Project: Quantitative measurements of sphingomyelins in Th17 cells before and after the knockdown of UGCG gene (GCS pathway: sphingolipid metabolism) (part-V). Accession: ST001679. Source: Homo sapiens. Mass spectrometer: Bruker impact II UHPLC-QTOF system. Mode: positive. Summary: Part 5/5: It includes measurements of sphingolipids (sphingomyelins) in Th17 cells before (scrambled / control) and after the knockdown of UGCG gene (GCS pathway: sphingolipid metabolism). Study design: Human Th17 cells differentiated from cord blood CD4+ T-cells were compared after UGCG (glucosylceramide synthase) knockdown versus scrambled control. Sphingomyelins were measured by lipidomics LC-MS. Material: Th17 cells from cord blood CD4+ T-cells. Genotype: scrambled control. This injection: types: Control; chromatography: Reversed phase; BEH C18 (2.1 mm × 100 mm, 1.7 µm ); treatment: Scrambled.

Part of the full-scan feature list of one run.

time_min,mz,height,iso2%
0.04,413.264,4.8e3,-
0.05,993.829,1.1e4,-
0.05,329.228,1.1e4,-
0.05,1179.807,1.1e4,-
0.05,1016.492,1.1e4,-
0.05,1274.780,1.1e4,-
0.05,1152.822,1.1e4,-
0.05,1050.844,9.6e3,-
0.05,980.176,9.3e3,-
0.05,473.343,9.3e3,-
0.05,1021.163,9.1e3,-
0.05,1048.161,9.0e3,-
0.05,517.368,9.0e3,-
0.05,1139.311,8.9e3,-
0.05,998.501,8.9e3,-
0.05,561.395,8.8e3,-
0.05,1044.339,8.3e3,-
0.05,605.421,8.3e3,-
0.05,313.320,8.2e3,-
0.05,953.178,7.2e3,-
0.05,930.516,7.1e3,-
0.05,1078.331,7.0e3,-
0.05,889.528,6.4e3,-
0.05,447.342,6.3e3,-
0.05,957.848,5.9e3,-
0.05,649.446,5.7e3,-
0.05,1025.834,5.6e3,-
0.05,1112.324,5.6e3,-
0.05,462.877,5.5e3,-
0.05,429.317,5.5e3,-
0.05,814.899,5.5e3,-
0.05,801.814,5.5e3,-
0.05,733.826,5.4e3,-
0.05,976.853,5.3e3,-
0.05,553.456,5.2e3,-
0.05,1044.837,5.1e3,-
0.05,448.862,4.9e3,-
0.05,665.840,4.9e3,-
0.06,1009.302,1.1e4,-
0.06,948.506,1.0e4,-
0.06,600.880,9.9e3,-
0.06,870.841,9.4e3,-
0.06,1025.499,9.4e3,-
0.06,1043.294,9.1e3,-
0.06,925.843,9.0e3,-
0.06,884.856,8.6e3,-
0.06,957.514,8.2e3,-
0.06,635.376,8.1e3,-
0.06,875.847,7.1e3,-
0.06,912.191,7.0e3,-
0.06,1118.830,6.2e3,-
0.06,862.195,5.4e3,-
0.06,615.398,4.7e3,-
0.07,976.354,1.0e4,-
0.07,1030.865,1.0e4,-
0.07,704.408,8.7e3,-
0.07,908.911,8.3e3,-
0.07,915.377,7.3e3,-
0.07,881.384,7.2e3,-
0.07,847.390,7.0e3,-
0.07,813.397,6.8e3,-
0.07,955.874,6.7e3,-
0.07,949.369,6.3e3,-
0.07,745.410,6.1e3,-
0.07,779.403,5.9e3,-
0.07,983.362,4.7e3,-
0.07,670.415,4.6e3,-
0.07,622.405,4.5e3,-
0.07,461.878,3.9e3,-
0.08,628.912,1.1e4,-
0.08,887.889,8.7e3,-
0.08,663.407,7.6e3,-
0.08,819.903,7.5e3,-
0.08,840.925,6.8e3,-
0.08,635.919,6.5e3,-
0.08,751.915,6.5e3,-
0.08,288.920,3.6e3,-
0.09,772.938,9.3e3,-
0.09,636.964,7.2e3,-
0.09,704.951,6.7e3,-
0.09,568.978,5.5e3,-
0.09,400.377,3.4e3,-
0.09,402.356,3.4e3,-
0.09,644.492,2.7e3,-
0.09,336.984,6.6e3,-
0.09,512.413,5.6e3,-
0.09,500.990,4.3e3,-
0.09,468.387,3.4e3,-
0.09,430.387,3.2e3,-
0.09,600.465,3.2e3,-
0.09,302.936,3.0e3,-
0.09,372.345,2.2e3,-
0.09,489.908,2.0e3,-
0.09,215.123,1.8e3,-
0.09,441.296,1.6e3,-
0.09,496.419,1.4e3,-
0.10,556.440,4.7e3,-
0.10,267.110,1.8e3,-
0.10,307.246,1.6e3,-
0.10,249.183,1.5e3,-
0.10,424.361,1.5e3,-
0.10,685.433,1.3e3,-
0.10,425.212,1.2e3,-
0.10,249.205,1.2e3,-
0.11,279.157,1.6e3,-
0.13,259.022,1.1e3,-
0.35,305.033,1.7e3,-
0.41,307.049,3.7e3,-
0.41,287.022,1.5e3,-
0.41,309.047,2.1e3,-
0.44,226.104,1.6e3,-
0.44,242.879,1.1e3,-
0.45,227.117,4.5e3,-
0.48,254.160,2.4e3,-
0.48,211.085,2.2e3,-
0.49,244.877,1.3e3,-
0.52,229.133,1.8e3,-
0.62,337.974,1.6e3,-
0.62,339.972,1.0e3,-
0.63,245.127,9.4e3,-
0.63,235.118,1.5e3,-
0.64,268.103,2.4e3,-
0.65,365.948,3.1e3,-
0.65,367.946,1.8e3,-
0.65,284.105,1.8e3,-
0.67,477.202,6.9e3,16
0.67,243.112,5.3e3,-
0.67,515.158,2.6e3,-
0.67,530.294,1.5e3,-
0.67,758.405,9.7e2,-
0.68,499.185,5.0e3,10
0.68,284.195,1.4e3,-
0.68,231.169,1.0e4,-
0.68,266.073,8.0e3,-
0.68,247.164,2.7e3,-
0.68,521.167,1.8e3,-
0.68,217.153,1.8e3,-
0.68,553.457,1.5e3,-
0.68,422.104,1.4e3,-
0.68,406.129,1.3e3,-
0.68,364.164,1.0e3,-
0.68,259.022,9.8e2,-
0.69,316.221,6.6e3,-
0.69,230.185,4.7e3,-
0.69,569.431,4.4e3,18
0.69,245.185,3.3e3,-
0.69,253.150,2.7e3,-
0.69,221.016,2.5e3,-
0.69,346.153,2.4e3,-
0.69,202.142,2.1e3,-
0.69,548.500,1.8e3,-
0.69,269.126,1.8e3,-
0.69,448.141,1.7e3,-
0.69,266.052,1.6e3,-
0.69,556.144,1.6e3,-
0.69,330.237,1.4e3,-
0.69,433.109,1.3e3,-
0.69,432.038,1.3e3,-
0.69,236.991,1.3e3,-
0.69,436.087,1.2e3,-
0.69,540.170,1.2e3,-
0.69,377.105,1.2e3,-
0.69,467.150,1.2e3,-
0.69,341.026,1.2e3,-
0.69,226.044,1.1e3,-
0.69,338.048,1.0e3,-
0.69,391.119,9.8e2,-
0.70,225.101,7.9e3,-
0.70,243.169,4.7e3,-
0.70,417.135,3.8e3,-
0.70,433.166,2.5e3,-
0.70,309.136,2.1e3,-
0.70,420.114,2.0e3,-
0.70,348.077,2.0e3,-
0.70,207.012,1.9e3,-
0.70,559.122,1.7e3,-
0.70,449.141,1.6e3,-
0.70,467.096,1.6e3,-
0.70,215.173,1.5e3,-
0.70,452.119,1.4e3,-
0.70,436.143,1.3e3,-
0.70,543.148,1.3e3,-
0.70,222.986,1.3e3,-
0.70,313.108,1.3e3,-
0.70,419.151,1.3e3,-
0.70,451.120,1.2e3,-
0.70,421.129,1.2e3,-
0.70,246.182,1.1e3,-
0.70,483.070,1.0e3,-
0.70,486.103,1.0e3,-
0.70,517.122,9.6e2,-
0.71,300.226,4.6e3,-
0.71,210.048,2.7e3,-
0.71,305.206,2.0e3,-
0.71,392.104,1.9e3,-
0.71,416.064,1.8e3,-
0.71,249.060,1.2e3,-
0.71,364.047,1.1e3,-
0.71,244.115,1.0e3,-
0.71,283.173,1.0e3,-
